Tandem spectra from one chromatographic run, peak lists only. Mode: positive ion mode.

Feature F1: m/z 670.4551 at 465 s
117.0908=13.2%; 158.9734=5.1%; 264.9901=5.3%; 275.1715=6.1%; 289.2346=6.1%; 308.2532=5.1%; 308.2958=5.0%; 401.2295=5.5%; 449.3148=6.4%; 466.2940=5.5%; 487.3593=6.2%; 578.3932=5.5%; 612.2783=6.8%; 641.8184=5.7%; 656.5750=5.3%; 663.4155=9.6%; 667.5182=13.0%; 667.8794=5.5%; 667.9850=10.3%; 668.4426=7.7%; 668.6998=6.8%; 670.4590=100.0%

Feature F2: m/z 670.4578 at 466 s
158.9629=3.0%; 175.1309=5.7%; 205.1126=2.5%; 215.1485=5.9%; 226.9498=8.1%; 249.1625=2.6%; 296.2661=2.6%; 325.1947=3.0%; 398.8878=2.5%; 457.2927=2.4%; 464.2581=2.4%; 472.8545=2.4%; 513.9919=2.7%; 640.1376=2.5%; 663.7832=3.0%; 667.2162=3.0%; 667.3849=4.2%; 667.5008=8.6%; 667.9796=8.6%; 668.4041=3.5%; 668.4786=7.5%; 670.4567=100.0%

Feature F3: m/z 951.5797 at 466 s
164.9215=2.2%; 226.9438=2.1%; 239.0714=2.2%; 270.9710=2.1%; 327.1172=2.4%; 372.1719=2.6%; 402.2923=2.6%; 403.2977=2.2%; 420.9015=2.6%; 428.1506=3.4%; 489.3420=2.1%; 533.3647=4.4%; 548.2896=3.1%; 598.3507=2.8%; 609.2390=2.1%; 701.5101=2.6%; 768.5265=2.4%; 819.5109=3.0%; 907.5358=2.6%; 948.6516=2.3%; 949.4979=2.4%; 951.5781=100.0%

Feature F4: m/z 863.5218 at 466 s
81.0300=1.9%; 144.9265=2.0%; 185.8903=1.5%; 197.0812=2.0%; 307.1441=1.4%; 337.0939=1.5%; 338.0987=1.4%; 357.2570=4.0%; 362.9215=1.9%; 364.2985=2.8%; 402.2918=2.0%; 416.8424=1.7%; 445.3120=5.6%; 459.2149=2.3%; 551.3299=2.9%; 670.3719=1.8%; 672.3655=1.7%; 688.4917=1.6%; 860.2810=2.0%; 860.6302=1.7%; 862.0135=1.7%; 863.5226=100.0%

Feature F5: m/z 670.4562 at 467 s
117.0912=4.2%; 158.9602=1.9%; 175.1339=2.5%; 184.9997=1.7%; 226.9518=4.2%; 233.1781=2.1%; 329.1891=2.3%; 337.1040=3.6%; 365.1185=2.0%; 400.7877=2.1%; 433.2581=1.7%; 505.3358=2.2%; 546.3877=1.8%; 558.0000=1.9%; 594.4254=1.8%; 598.0031=2.0%; 658.1057=2.1%; 667.4174=3.0%; 667.5123=3.1%; 667.9806=7.7%; 668.4873=5.0%; 670.4598=100.0%

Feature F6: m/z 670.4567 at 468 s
87.0466=1.3%; 117.0900=2.4%; 131.0865=1.8%; 175.1338=3.5%; 186.1257=2.0%; 215.1476=3.2%; 273.1841=2.2%; 295.1461=1.4%; 387.2302=1.6%; 465.1628=1.8%; 572.3749=1.5%; 583.7690=1.4%; 584.4124=1.3%; 632.2610=1.2%; 659.4626=2.0%; 659.9746=1.3%; 663.4258=1.8%; 667.4667=2.6%; 667.9781=5.4%; 668.4285=1.4%; 668.4764=4.9%; 670.4587=100.0%

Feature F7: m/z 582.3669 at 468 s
87.0438=14.0%; 164.9318=3.0%; 181.0526=3.0%; 211.1276=2.8%; 251.1234=3.2%; 287.1934=3.9%; 316.6935=3.8%; 330.1297=3.7%; 411.3796=3.6%; 445.3293=5.1%; 509.2480=2.9%; 533.3646=3.0%; 533.4116=3.5%; 546.3662=3.3%; 559.3613=2.9%; 559.3899=4.2%; 559.5638=3.2%; 576.7198=4.2%; 579.8871=5.2%; 580.3925=5.9%; 580.4263=4.5%; 582.3685=100.0%

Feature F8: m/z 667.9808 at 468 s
89.0587=21.2%; 113.0595=23.9%; 117.0919=100.0%; 163.0743=22.1%; 215.1445=25.7%; 234.1788=26.5%; 244.1651=28.3%; 312.3014=22.1%; 323.0921=22.1%; 477.3246=23.0%; 534.3807=23.0%; 546.3389=26.5%; 564.6758=25.7%; 590.3298=23.0%; 620.4250=30.1%; 630.3406=23.0%; 659.4825=43.4%; 659.9675=21.2%; 665.4448=98.2%; 666.4284=46.9%; 667.9811=65.5%

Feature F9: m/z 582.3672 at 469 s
87.0442=11.6%; 99.0787=2.9%; 127.0307=2.5%; 128.9578=3.2%; 134.0941=2.9%; 200.1182=3.0%; 229.1399=3.1%; 254.9502=2.5%; 257.1909=3.0%; 268.9666=3.9%; 310.8331=3.1%; 337.0495=2.7%; 463.2219=3.2%; 497.3550=2.7%; 514.7929=3.7%; 531.3270=2.8%; 536.3658=2.5%; 546.3738=3.1%; 559.4447=3.8%; 580.3860=4.0%; 580.4210=3.1%; 582.3686=100.0%

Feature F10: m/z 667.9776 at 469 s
95.0885=35.1%; 101.0950=35.1%; 215.1430=59.8%; 226.9513=45.4%; 312.2813=34.0%; 325.1885=48.5%; 349.2551=38.1%; 365.1377=54.6%; 389.2590=40.2%; 426.1955=37.1%; 429.2853=47.4%; 446.9500=41.2%; 494.7817=36.1%; 600.8820=38.1%; 637.3556=42.3%; 637.6314=39.2%; 659.4628=43.3%; 664.9335=50.5%; 665.3755=72.2%; 665.4352=79.4%; 666.4586=64.9%; 667.9728=100.0%

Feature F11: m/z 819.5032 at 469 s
87.0443=2.7%; 129.0701=2.8%; 129.9568=2.3%; 158.9655=2.1%; 219.1267=2.4%; 226.9498=4.9%; 279.1960=2.1%; 313.2378=4.7%; 337.1013=2.5%; 344.8920=2.4%; 348.9444=2.1%; 401.2852=6.5%; 402.2922=2.4%; 422.1233=2.2%; 449.8012=2.8%; 461.2253=2.4%; 663.4565=2.2%; 669.4203=2.6%; 681.4180=2.2%; 719.5142=3.3%; 750.4835=3.2%; 819.4984=100.0%

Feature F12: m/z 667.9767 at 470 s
117.0898=68.2%; 175.1343=47.8%; 186.1225=49.6%; 215.1461=57.5%; 233.1757=95.6%; 242.8470=33.6%; 273.1906=45.1%; 302.2112=39.8%; 310.2278=38.1%; 337.1006=63.7%; 357.2643=39.8%; 430.9211=34.5%; 507.3613=38.9%; 597.4175=100.0%; 598.4102=51.3%; 606.6888=36.3%; 659.4573=46.0%; 659.9724=38.9%; 665.3765=34.5%; 665.4335=72.6%; 666.4468=54.0%; 667.9831=99.1%

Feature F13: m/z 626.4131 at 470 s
87.0462=16.6%; 226.9536=21.8%; 286.2712=9.5%; 337.1033=13.2%; 365.1409=8.0%; 366.8423=8.0%; 411.1369=8.0%; 416.1248=7.7%; 430.9132=8.0%; 527.4928=9.8%; 535.2733=10.1%; 563.3947=8.3%; 572.3859=8.9%; 623.2015=10.7%; 623.3220=13.2%; 623.4294=20.2%; 623.4871=8.3%; 623.7024=12.9%; 624.3488=13.5%; 624.4209=15.9%; 624.6298=16.3%; 626.4098=100.0%

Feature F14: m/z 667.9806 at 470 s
90.9754=26.7%; 117.0903=49.0%; 186.1269=33.3%; 233.1716=30.0%; 255.1618=19.5%; 273.1816=26.2%; 311.2952=21.4%; 313.2325=20.0%; 332.2247=24.3%; 429.2735=23.3%; 524.4678=19.5%; 563.3818=24.3%; 597.4166=20.0%; 610.5387=17.1%; 621.4108=18.1%; 660.4654=21.9%; 663.4482=24.3%; 664.9432=16.7%; 665.4352=100.0%; 665.5129=20.5%; 666.4260=20.0%; 667.9864=61.9%

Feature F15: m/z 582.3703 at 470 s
87.0451=9.1%; 140.0533=4.6%; 149.1328=5.0%; 184.8876=5.0%; 215.1640=4.7%; 223.0278=4.3%; 226.9529=9.1%; 242.8493=5.3%; 267.1540=5.2%; 273.1317=4.4%; 327.3879=3.8%; 470.8129=5.3%; 472.8082=4.6%; 505.2909=9.4%; 523.3649=5.5%; 559.3860=5.3%; 559.8848=6.2%; 568.8276=5.9%; 579.4761=5.3%; 579.8791=5.5%; 580.3951=3.8%; 582.3699=100.0%

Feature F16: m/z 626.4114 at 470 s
115.0764=6.0%; 117.0932=14.5%; 158.9619=9.1%; 186.1234=5.2%; 196.8704=5.0%; 200.1227=6.9%; 226.9349=5.0%; 258.1679=7.8%; 287.1877=8.9%; 302.2107=10.2%; 336.9240=6.0%; 352.9066=8.4%; 422.8068=5.6%; 457.3470=9.3%; 556.3745=5.8%; 558.7065=5.2%; 582.9899=5.4%; 595.7030=6.5%; 597.4302=5.2%; 604.3826=6.3%; 622.9318=13.4%; 626.4073=100.0%

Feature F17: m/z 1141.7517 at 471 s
87.0451=5.2%; 153.9772=5.0%; 154.0776=6.1%; 202.8808=5.4%; 213.1154=7.5%; 226.9403=10.3%; 322.8832=5.9%; 385.3341=6.3%; 399.0814=6.1%; 526.8433=7.1%; 552.9243=5.2%; 570.7776=7.3%; 579.3008=5.0%; 662.8511=5.0%; 907.8896=6.7%; 925.8724=7.1%; 978.5023=5.4%; 1017.1400=10.5%; 1073.6887=6.9%; 1073.7660=5.4%; 1095.7233=7.3%; 1141.7444=100.0%

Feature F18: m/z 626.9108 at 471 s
87.0464=10.0%; 141.0707=7.6%; 162.0533=7.6%; 200.1190=8.8%; 216.9169=8.8%; 218.9202=7.3%; 226.9562=9.4%; 244.1695=7.9%; 259.0300=7.6%; 279.2017=10.9%; 337.0964=13.0%; 352.9074=10.0%; 362.8915=8.5%; 363.9313=7.6%; 422.9746=8.2%; 447.2520=10.0%; 480.2526=8.5%; 545.8698=7.6%; 624.6323=8.8%; 625.3416=12.7%; 625.3995=14.5%; 626.9148=100.0%

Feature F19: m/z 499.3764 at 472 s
90.9774=6.5%; 143.1279=4.8%; 158.9642=17.5%; 202.0974=6.2%; 219.1490=5.6%; 226.9490=14.6%; 245.1898=4.2%; 294.9308=3.4%; 357.2696=5.0%; 363.2496=3.7%; 386.8379=4.3%; 389.8756=4.8%; 428.2880=3.3%; 430.9118=3.6%; 439.1162=3.4%; 439.3161=4.3%; 457.3738=4.7%; 496.3502=4.5%; 496.8478=3.7%; 497.3303=4.5%; 497.3774=11.3%; 499.3788=100.0%

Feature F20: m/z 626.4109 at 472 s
90.9754=14.4%; 116.0508=9.3%; 158.9613=22.0%; 201.1156=10.3%; 202.0756=11.0%; 216.9169=16.5%; 226.8632=10.3%; 305.2062=10.7%; 352.8962=15.8%; 419.8167=12.0%; 422.8576=11.7%; 483.4102=9.6%; 489.8834=11.0%; 510.8891=10.0%; 521.2739=10.3%; 597.3496=13.7%; 620.3665=10.7%; 623.4160=10.0%; 623.4755=12.7%; 623.9203=12.4%; 624.6133=10.3%; 626.4064=100.0%

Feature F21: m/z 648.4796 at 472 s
101.1014=3.0%; 117.0883=5.1%; 138.1143=3.2%; 175.1307=4.8%; 186.1270=3.2%; 204.1552=4.9%; 224.1740=3.3%; 235.0383=3.2%; 278.9803=3.6%; 337.1047=100.0%; 338.1088=15.7%; 362.9313=3.7%; 365.1300=5.3%; 400.7539=3.1%; 517.3624=3.0%; 576.3552=4.3%; 629.9976=3.2%; 645.4177=4.0%; 645.4789=3.5%; 646.3829=5.0%; 646.4448=5.0%

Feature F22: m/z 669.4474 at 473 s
99.0826=9.9%; 115.0789=10.4%; 117.0898=20.5%; 200.9571=9.0%; 233.1660=10.6%; 244.1678=8.8%; 262.9140=7.2%; 264.1688=7.2%; 272.1866=7.7%; 273.1869=12.0%; 302.2040=9.5%; 311.2993=11.5%; 349.2597=7.2%; 365.1284=9.7%; 418.7579=7.7%; 452.7895=7.7%; 575.6087=9.5%; 634.5893=7.7%; 660.4460=8.1%; 666.9684=11.1%; 667.5150=11.3%; 669.4514=100.0%

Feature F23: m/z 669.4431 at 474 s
115.0761=6.2%; 117.0945=5.6%; 175.1356=7.6%; 185.1209=4.2%; 186.1287=7.7%; 215.1469=4.2%; 226.9460=4.1%; 233.1749=7.4%; 244.1653=5.8%; 256.1709=4.2%; 273.1830=6.2%; 311.2928=7.4%; 348.8072=4.4%; 407.2069=4.1%; 447.2832=5.3%; 505.3327=4.9%; 595.1959=4.2%; 666.4279=5.5%; 666.6305=5.0%; 666.9691=8.2%; 667.4695=5.3%; 669.4445=100.0%

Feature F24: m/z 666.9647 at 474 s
89.0673=21.7%; 90.9791=24.0%; 99.0805=23.3%; 112.1234=22.5%; 117.0920=37.2%; 147.0482=38.8%; 213.1079=30.2%; 215.1485=35.7%; 226.9517=24.8%; 302.2126=50.4%; 353.1608=30.2%; 357.2589=41.9%; 365.1355=38.0%; 389.2509=36.4%; 503.3300=35.7%; 583.4058=24.0%; 658.4363=25.6%; 663.4550=58.9%; 663.9470=57.4%; 664.4802=23.3%; 665.4323=100.0%; 666.9703=57.4%

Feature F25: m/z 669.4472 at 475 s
117.1008=3.7%; 157.1219=4.1%; 181.0272=3.8%; 200.9563=4.9%; 216.9147=3.7%; 226.9524=13.0%; 244.1685=9.3%; 272.1858=3.9%; 273.1854=8.2%; 283.0043=4.0%; 297.0074=3.7%; 311.2959=4.4%; 316.7175=4.1%; 358.2554=4.4%; 365.1309=3.6%; 389.2284=3.5%; 398.2754=3.5%; 666.4274=6.1%; 666.9743=5.2%; 667.4764=6.1%; 667.5206=5.1%; 669.4456=100.0%

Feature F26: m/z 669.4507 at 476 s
117.0950=4.4%; 226.9411=4.1%; 272.1904=3.5%; 304.8554=2.5%; 325.1992=2.0%; 331.2197=2.8%; 337.1039=3.0%; 407.2032=3.0%; 450.8561=2.1%; 561.3646=2.8%; 599.3103=2.0%; 618.7643=2.1%; 648.4094=2.6%; 652.5999=2.1%; 659.4821=2.3%; 666.2858=1.9%; 666.7045=2.2%; 666.9683=6.2%; 667.0776=3.9%; 667.2908=2.3%; 667.4493=5.0%; 669.4505=100.0%

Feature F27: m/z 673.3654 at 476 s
146.1154=5.0%; 158.9668=7.2%; 215.0898=5.2%; 329.2034=4.5%; 337.1039=5.8%; 404.9074=5.0%; 472.9090=5.8%; 607.1255=4.7%; 617.3193=5.5%; 617.3837=4.7%; 620.2003=4.8%; 669.4394=20.6%; 669.8935=8.9%; 669.9542=57.5%; 670.3864=7.8%; 670.4536=100.0%; 670.8987=14.1%; 670.9600=65.6%; 671.0290=9.2%; 671.4570=43.3%; 671.5499=5.0%; 673.3738=16.9%

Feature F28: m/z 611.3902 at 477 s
87.0441=13.6%; 135.0072=5.1%; 195.8022=5.6%; 224.8847=5.1%; 243.1233=5.2%; 252.8740=4.2%; 283.2686=5.1%; 293.6977=5.2%; 295.1896=5.1%; 301.0513=4.5%; 325.2092=5.2%; 336.9235=7.7%; 337.0786=4.4%; 337.1017=5.8%; 342.1994=4.5%; 556.0690=4.4%; 571.3001=4.9%; 604.8820=5.2%; 608.9118=12.6%; 609.3455=7.7%; 609.4244=6.3%; 611.3912=100.0%

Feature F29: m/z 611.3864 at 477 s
87.0441=15.0%; 160.0432=3.6%; 176.1386=3.1%; 200.1260=6.4%; 200.9508=9.8%; 224.1648=3.3%; 226.8186=3.4%; 226.9509=4.8%; 256.1493=4.4%; 275.0822=3.8%; 287.1870=3.2%; 359.2087=3.8%; 370.2404=3.3%; 375.2022=3.8%; 401.2915=4.3%; 503.3597=5.3%; 531.3105=3.5%; 608.9234=5.8%; 609.3121=3.9%; 609.4053=6.4%; 609.4826=3.8%; 611.3876=100.0%

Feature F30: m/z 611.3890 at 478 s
87.0430=8.9%; 158.9676=3.1%; 200.9461=3.5%; 229.1437=4.8%; 241.1081=2.4%; 247.1962=2.2%; 287.1969=2.2%; 296.1486=3.2%; 337.0975=4.8%; 345.2311=2.3%; 357.1866=4.4%; 365.1036=2.2%; 561.2819=2.5%; 588.3799=2.3%; 589.3942=2.4%; 607.8907=2.3%; 608.0486=3.2%; 608.9109=8.0%; 609.3931=3.0%; 609.4592=3.5%; 609.7564=2.7%; 611.3870=100.0%

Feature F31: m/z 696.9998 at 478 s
101.0752=36.8%; 157.0979=63.2%; 175.1362=36.8%; 186.1274=77.9%; 215.1495=100.0%; 226.9545=94.1%; 244.1641=82.4%; 245.1656=55.9%; 247.2060=45.6%; 337.1180=58.8%; 338.1043=66.2%; 371.2415=44.1%; 380.1666=39.7%; 506.3218=38.2%; 550.3302=50.0%; 672.1661=67.6%; 691.1052=63.2%; 692.6039=44.1%; 693.3742=38.2%; 693.4769=82.4%; 693.5453=38.2%; 697.0010=91.2%

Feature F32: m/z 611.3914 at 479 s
87.0445=17.6%; 88.0466=2.3%; 115.0782=2.7%; 117.0928=1.6%; 158.9681=2.5%; 200.1245=2.8%; 295.1964=2.0%; 299.1381=2.1%; 337.1033=3.9%; 338.0917=2.0%; 435.0819=2.4%; 441.3339=1.8%; 588.3881=2.6%; 596.5074=2.0%; 601.9093=1.8%; 603.3941=2.0%; 608.7299=2.7%; 608.9131=12.0%; 609.3384=2.3%; 609.4232=5.9%; 609.4720=2.9%; 611.3914=100.0%

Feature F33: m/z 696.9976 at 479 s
89.0599=58.6%; 132.9758=30.8%; 175.1374=30.8%; 186.1212=28.9%; 215.1387=50.0%; 216.9226=28.9%; 233.1767=40.4%; 273.1937=61.5%; 331.2338=43.3%; 337.1014=45.2%; 371.2492=33.6%; 401.2304=34.6%; 448.2867=27.9%; 534.8645=35.6%; 552.7041=27.9%; 580.9943=28.9%; 588.1551=31.7%; 640.1127=30.8%; 659.8315=27.9%; 690.9915=27.9%; 694.0623=29.8%; 696.9982=100.0%

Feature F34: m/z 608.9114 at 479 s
81.0314=19.9%; 87.0425=75.3%; 93.0725=23.3%; 161.1170=17.8%; 167.0363=23.3%; 186.9105=20.5%; 200.9572=22.6%; 226.9428=25.3%; 258.1655=45.9%; 265.9688=26.7%; 292.0989=19.2%; 404.9179=34.9%; 405.9137=20.5%; 531.3292=19.2%; 575.9056=19.2%; 576.8873=18.5%; 588.3841=29.4%; 605.3806=39.0%; 605.4365=36.3%; 606.4282=25.3%; 606.8755=31.5%; 608.9045=100.0%

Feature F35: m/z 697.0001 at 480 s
89.0642=47.9%; 90.9779=41.1%; 117.0892=91.8%; 141.0885=41.1%; 175.1339=100.0%; 215.1431=75.3%; 226.9536=54.8%; 233.1738=41.1%; 244.1628=72.6%; 273.1881=63.0%; 274.2096=52.1%; 349.2592=46.6%; 422.8293=50.7%; 447.2783=54.8%; 447.3101=52.1%; 506.3353=64.4%; 563.3884=67.1%; 581.8441=41.1%; 626.4793=43.8%; 649.4480=50.7%; 681.9852=49.3%; 694.4413=61.6%

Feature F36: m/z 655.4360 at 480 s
127.1099=5.7%; 185.1174=4.6%; 186.9126=4.9%; 213.1081=4.9%; 226.9583=6.1%; 315.1553=5.2%; 320.8684=7.4%; 331.2233=5.7%; 331.2524=5.2%; 337.1060=48.8%; 338.1067=24.9%; 365.1288=5.0%; 378.8899=5.0%; 585.4138=49.3%; 586.4225=11.7%; 603.4011=4.6%; 617.5034=5.0%; 621.4102=4.7%; 652.0772=7.6%; 652.7049=4.9%; 653.4565=11.8%; 655.4289=100.0%

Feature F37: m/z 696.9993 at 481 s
117.0911=72.6%; 159.1411=26.9%; 175.1348=34.3%; 215.1465=56.0%; 226.9508=31.4%; 233.1750=35.4%; 244.1720=26.3%; 273.1894=46.3%; 337.1076=60.0%; 355.2818=19.4%; 360.2520=33.7%; 389.2476=27.4%; 430.9212=30.3%; 471.2503=23.4%; 488.3413=20.0%; 585.3967=25.7%; 621.4075=36.6%; 688.4912=24.6%; 688.9990=36.0%; 693.4603=37.1%; 695.3943=22.3%; 697.0010=100.0%

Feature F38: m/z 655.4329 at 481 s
90.9765=3.8%; 226.9611=4.4%; 309.2096=4.8%; 329.1834=5.7%; 337.1012=27.4%; 338.1064=21.6%; 339.1067=6.0%; 345.2442=4.0%; 427.7971=4.5%; 492.9107=4.7%; 585.4118=31.2%; 586.4127=9.2%; 588.4057=3.8%; 607.3873=9.4%; 632.4206=9.1%; 638.3872=3.7%; 652.4279=9.8%; 652.9258=4.7%; 653.0666=4.7%; 653.3777=4.5%; 653.4091=5.6%; 655.4341=100.0%

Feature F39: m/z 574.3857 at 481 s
87.0450=5.5%; 123.0500=6.8%; 157.1234=7.3%; 206.1412=12.7%; 261.1089=11.7%; 270.1470=6.0%; 287.1928=5.7%; 300.8756=5.7%; 322.2401=5.5%; 337.0319=5.7%; 337.1010=9.7%; 366.1525=5.2%; 379.0830=8.0%; 382.6523=7.5%; 419.2178=6.8%; 437.7852=7.5%; 469.3144=7.0%; 507.3376=9.0%; 511.4393=6.5%; 571.3537=17.7%; 572.3845=10.2%; 574.3858=100.0%

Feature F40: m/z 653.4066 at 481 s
117.0997=3.2%; 337.1039=100.0%; 338.1104=15.4%; 339.1014=3.9%; 585.4109=10.1%; 586.4162=4.4%; 650.4577=4.4%; 651.4424=4.5%

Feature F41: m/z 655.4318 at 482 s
87.0445=4.0%; 90.9729=4.3%; 107.9691=4.0%; 120.9681=4.0%; 175.0359=4.3%; 337.1027=46.6%; 338.1058=26.6%; 339.1125=11.8%; 378.3543=4.3%; 404.9230=8.0%; 475.9367=5.2%; 585.3990=11.9%; 586.4135=4.9%; 603.9178=4.6%; 607.5625=4.6%; 645.4453=4.2%; 652.4166=16.7%; 652.7359=4.9%; 652.9683=5.6%; 653.0773=6.3%; 653.4465=10.1%; 655.4359=100.0%

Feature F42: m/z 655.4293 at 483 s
81.0301=9.7%; 210.1491=9.4%; 226.9490=13.5%; 229.1449=17.2%; 294.8929=9.4%; 302.2142=12.7%; 310.1547=9.4%; 337.0500=10.5%; 337.1043=61.4%; 338.1095=79.0%; 339.0733=11.6%; 339.1065=32.6%; 348.3526=9.7%; 383.0775=9.7%; 527.6895=9.4%; 586.4290=19.1%; 637.7377=11.2%; 638.5303=10.5%; 652.4429=15.7%; 652.7383=21.4%; 653.5022=22.5%; 655.4324=100.0%

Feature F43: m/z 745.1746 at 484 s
124.0819=13.6%; 175.1321=17.0%; 200.9507=17.4%; 226.9522=36.4%; 244.1677=16.5%; 270.9785=20.8%; 291.2220=14.0%; 301.1842=12.7%; 337.1742=12.7%; 402.9391=12.7%; 463.2674=14.0%; 474.9619=15.3%; 487.3165=14.4%; 496.3374=16.1%; 533.3968=14.4%; 639.3914=16.1%; 679.4617=13.6%; 703.7006=14.0%; 709.4520=14.4%; 737.5063=13.1%; 743.5198=21.6%; 745.1842=100.0%

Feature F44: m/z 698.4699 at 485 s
101.0840=7.6%; 157.1156=7.0%; 175.1301=8.9%; 186.1219=6.2%; 215.1432=15.2%; 226.9410=5.8%; 255.1535=7.6%; 273.1847=14.2%; 286.7556=6.6%; 359.7310=5.8%; 389.2571=5.8%; 430.9025=8.6%; 448.3141=5.6%; 505.3365=10.5%; 534.3756=8.0%; 563.3725=6.0%; 669.4490=6.6%; 695.4708=6.6%; 696.5058=7.6%; 696.5898=6.8%; 698.4689=100.0%

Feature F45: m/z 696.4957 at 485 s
175.1317=73.9%; 214.1384=43.2%; 216.9213=62.5%; 225.0093=42.0%; 226.9545=100.0%; 244.1668=56.8%; 273.1863=81.8%; 310.8422=38.6%; 317.1834=38.6%; 337.1049=100.0%; 376.9184=36.4%; 389.2503=46.6%; 417.8124=36.4%; 446.2662=43.2%; 505.3376=45.5%; 679.3917=40.9%; 687.3171=37.5%; 689.0068=37.5%; 691.3177=42.0%; 692.4509=47.7%; 692.9483=44.3%; 693.4573=63.6%

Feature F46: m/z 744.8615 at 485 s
89.0560=40.0%; 90.9852=48.8%; 106.9499=33.8%; 200.9480=42.5%; 208.0005=42.5%; 226.9496=85.0%; 244.8750=37.5%; 252.8720=40.0%; 295.1965=45.0%; 331.2240=37.5%; 340.7653=37.5%; 365.1244=51.3%; 381.9004=35.0%; 383.1382=48.8%; 448.3137=51.3%; 466.2850=53.8%; 600.4329=37.5%; 606.9494=41.2%; 735.0475=51.3%; 741.5823=45.0%; 742.5316=100.0%; 743.1860=55.0%

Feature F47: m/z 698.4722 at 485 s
115.0762=3.4%; 117.0945=6.5%; 226.9573=5.2%; 233.1780=6.2%; 251.1880=2.5%; 302.2047=2.8%; 331.2326=4.3%; 337.1058=8.8%; 362.9247=5.2%; 383.1166=2.5%; 387.2374=3.2%; 430.9275=3.3%; 450.8376=2.7%; 471.3381=2.8%; 498.9062=2.5%; 505.3273=5.5%; 688.4935=5.7%; 695.9394=4.4%; 696.0104=6.8%; 696.5071=3.6%; 696.7026=3.3%; 698.4722=100.0%

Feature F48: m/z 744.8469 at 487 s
89.0632=19.1%; 200.1185=13.0%; 216.9219=12.6%; 223.0334=20.7%; 248.1788=22.4%; 267.8438=13.0%; 308.3168=16.7%; 325.6956=12.2%; 345.2294=13.4%; 377.0431=14.2%; 383.2621=12.2%; 385.2343=13.0%; 427.2169=19.5%; 445.2227=12.2%; 536.3115=14.6%; 575.3699=11.8%; 686.3854=15.5%; 698.4632=12.2%; 737.5074=15.5%; 741.4930=13.8%; 743.1871=29.3%; 744.8385=100.0%

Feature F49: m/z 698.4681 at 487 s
99.0802=3.5%; 100.0838=4.4%; 185.1140=4.0%; 186.1216=6.8%; 226.9321=4.6%; 226.9693=5.0%; 234.1866=4.6%; 371.2736=5.1%; 439.8981=5.0%; 487.2868=3.6%; 487.3277=3.5%; 504.3301=4.7%; 566.8886=5.2%; 626.4070=4.5%; 641.5297=4.0%; 663.4547=6.8%; 678.4505=4.0%; 694.4838=3.7%; 695.5543=4.7%; 695.9906=14.1%; 696.4993=7.8%; 698.4748=100.0%

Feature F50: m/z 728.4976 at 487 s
183.1458=8.4%; 187.0558=5.0%; 196.1407=5.4%; 198.9509=7.0%; 224.8748=5.0%; 252.8896=6.5%; 263.2352=6.5%; 302.7010=8.7%; 320.8687=7.2%; 352.8637=7.2%; 454.3541=4.9%; 505.3429=7.0%; 679.6267=6.0%; 686.4349=5.9%; 699.5179=4.9%; 725.1429=10.6%; 725.4943=16.6%; 725.6106=5.0%; 725.8283=4.9%; 726.0004=11.1%; 726.1599=7.6%; 728.5029=100.0%

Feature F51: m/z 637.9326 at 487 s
87.0443=100.0%; 105.8487=18.3%; 158.9622=16.0%; 226.9547=43.7%; 229.1465=16.4%; 273.1299=16.0%; 284.8282=16.4%; 285.2152=13.6%; 325.1442=14.6%; 325.2044=38.0%; 329.2372=16.4%; 337.1148=19.3%; 362.9215=25.8%; 380.2396=16.4%; 566.8862=13.6%; 622.5251=14.6%; 634.4046=16.0%; 635.1319=16.4%; 635.3494=13.6%; 635.4750=44.1%; 635.6741=14.1%; 636.4037=15.5%

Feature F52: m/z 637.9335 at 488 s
87.0465=55.3%; 153.0541=23.6%; 158.9648=97.6%; 177.1691=21.1%; 200.1189=55.3%; 203.1179=26.0%; 226.9481=100.0%; 256.1305=21.9%; 329.2608=30.1%; 336.2619=30.9%; 489.2960=21.9%; 502.9054=24.4%; 532.1827=21.1%; 540.3607=21.1%; 566.4133=21.1%; 589.2778=21.1%; 617.4008=33.3%; 617.9047=73.2%; 618.4068=48.8%; 634.5532=44.7%; 634.6074=20.3%; 635.4276=31.7%

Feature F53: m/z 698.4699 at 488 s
131.0869=14.0%; 158.9624=9.1%; 172.9764=4.7%; 191.1053=5.3%; 227.1327=5.0%; 237.1150=6.8%; 331.7309=4.7%; 334.9157=4.8%; 337.1092=7.8%; 355.2917=4.5%; 359.2437=10.1%; 384.3272=11.5%; 401.3516=15.2%; 430.9158=5.7%; 665.6006=13.8%; 665.6509=5.3%; 683.6005=5.4%; 695.0356=6.5%; 695.4966=5.7%; 695.5406=4.7%; 695.9845=6.8%; 698.4730=100.0%

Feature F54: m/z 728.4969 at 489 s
99.0867=1.8%; 117.0890=3.3%; 137.1066=2.8%; 157.1197=2.0%; 175.1334=4.9%; 215.1416=3.0%; 233.1757=1.5%; 299.2170=1.7%; 314.1976=1.4%; 357.2589=1.6%; 414.2128=1.6%; 448.2748=1.6%; 695.6177=1.5%; 718.0195=2.6%; 724.6049=5.2%; 725.6178=5.1%; 725.8363=6.5%; 726.0141=9.7%; 726.1642=2.8%; 726.5286=8.1%; 726.6168=2.5%; 728.5012=100.0%

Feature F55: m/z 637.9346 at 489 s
81.0318=67.4%; 87.0410=90.7%; 89.0586=31.0%; 158.9595=39.5%; 159.1514=34.1%; 175.1336=25.6%; 184.8890=36.4%; 193.1015=31.8%; 200.1164=38.8%; 200.1281=42.6%; 226.9530=84.5%; 229.1442=34.1%; 254.8933=25.6%; 294.8625=26.4%; 341.2008=24.8%; 362.9313=30.2%; 505.8454=34.1%; 618.4075=31.0%; 622.9240=29.5%; 631.2913=27.1%; 632.2618=25.6%; 637.9267=100.0%

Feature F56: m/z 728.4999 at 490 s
81.0293=0.9%; 99.0798=1.4%; 117.0901=1.4%; 175.1287=1.3%; 215.1415=1.5%; 234.1752=1.1%; 244.1764=1.2%; 252.8781=1.0%; 332.2101=0.9%; 360.2417=1.1%; 592.8237=1.1%; 686.4069=0.9%; 717.5038=1.3%; 724.6053=1.8%; 724.9750=2.0%; 725.4761=2.1%; 725.4978=2.1%; 725.6043=1.7%; 725.8126=2.0%; 726.0207=6.8%; 726.5195=3.1%; 728.4986=100.0%

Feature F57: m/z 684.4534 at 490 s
101.0945=6.6%; 117.0927=5.0%; 142.9514=4.1%; 158.9698=5.0%; 201.1098=4.7%; 215.1514=8.6%; 216.9251=5.0%; 226.9526=9.9%; 322.8782=4.0%; 335.1978=4.6%; 352.3263=5.1%; 362.9510=4.3%; 366.1356=5.0%; 369.0338=4.0%; 383.0970=4.0%; 389.2219=4.9%; 666.1974=4.4%; 680.9380=5.7%; 681.4575=6.4%; 681.9905=4.7%; 682.4848=7.3%; 684.4513=100.0%

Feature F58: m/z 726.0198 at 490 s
87.0465=18.2%; 117.0914=31.8%; 135.0981=15.9%; 175.1311=61.4%; 186.9142=18.2%; 195.1491=21.6%; 215.1447=33.7%; 216.9192=14.8%; 217.1840=14.8%; 233.1715=21.2%; 243.2210=13.3%; 244.1594=13.6%; 291.2220=16.3%; 447.2987=15.5%; 667.3274=18.6%; 723.3993=15.5%; 723.4981=32.2%; 723.5441=22.0%; 723.5974=100.0%; 724.3967=38.6%; 724.4628=54.9%; 726.0121=40.2%

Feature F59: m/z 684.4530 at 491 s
87.0463=4.4%; 117.0891=9.6%; 163.0039=4.6%; 184.0693=3.8%; 186.1249=3.7%; 215.1503=4.1%; 226.9552=6.6%; 316.7009=4.4%; 337.1041=4.1%; 339.0278=3.9%; 353.2781=4.9%; 367.1464=3.9%; 369.2306=3.8%; 374.2589=6.1%; 388.2182=4.2%; 550.7604=3.8%; 661.4415=4.4%; 679.4854=4.1%; 680.9561=5.2%; 681.9863=6.6%; 682.4981=7.3%; 684.4578=100.0%

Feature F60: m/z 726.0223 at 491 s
117.0917=29.1%; 158.9647=13.4%; 175.1276=34.1%; 186.1247=18.4%; 215.1444=36.2%; 244.1653=18.7%; 267.1849=11.6%; 313.2005=11.6%; 387.2444=10.7%; 389.2615=26.1%; 429.2817=10.7%; 445.2536=12.8%; 563.3594=11.0%; 573.4166=13.4%; 574.5228=11.6%; 594.3304=12.8%; 686.4321=10.7%; 723.3922=38.6%; 723.6030=47.5%; 724.3987=16.6%; 724.4662=57.9%; 726.0156=100.0%

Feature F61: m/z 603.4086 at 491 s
81.0678=4.3%; 117.0922=6.6%; 158.1093=4.7%; 158.9726=6.4%; 166.0687=6.2%; 226.9541=5.0%; 229.0022=4.1%; 233.1703=3.7%; 252.8763=5.0%; 261.1079=5.8%; 264.1805=12.1%; 352.8080=4.6%; 396.8520=3.7%; 498.4812=4.1%; 532.7311=4.0%; 578.6569=3.7%; 592.4260=3.5%; 599.8573=4.1%; 600.4343=6.1%; 601.3120=4.0%; 601.9066=5.9%; 603.4078=100.0%

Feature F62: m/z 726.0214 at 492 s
117.0883=95.8%; 137.1096=26.0%; 158.9649=24.9%; 175.1359=58.6%; 273.1884=33.7%; 331.2265=54.4%; 388.8539=45.0%; 389.1172=24.3%; 389.2534=33.7%; 447.2900=68.1%; 505.3281=28.4%; 563.3778=25.4%; 622.3274=24.3%; 622.4251=30.8%; 679.4474=34.3%; 710.9039=24.9%; 717.4977=27.2%; 723.3755=38.5%; 723.5042=54.4%; 723.6085=62.1%; 724.4658=85.2%; 726.0314=100.0%

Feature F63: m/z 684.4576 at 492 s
81.0301=3.7%; 128.9542=4.4%; 158.9660=3.7%; 175.1344=5.4%; 200.1223=7.0%; 226.9480=3.7%; 293.1866=4.4%; 337.1122=3.9%; 337.1907=3.7%; 381.3838=6.0%; 480.7673=3.9%; 489.2925=3.8%; 505.3291=3.7%; 640.3973=5.4%; 645.6321=8.6%; 661.4570=9.2%; 680.9500=7.9%; 681.4590=4.6%; 681.6655=3.9%; 681.9770=7.5%; 682.6541=4.9%; 684.4578=100.0%

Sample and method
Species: Homo sapiens
Acquired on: maXis
Material: feces
Project: Danone fermentation study
Accession: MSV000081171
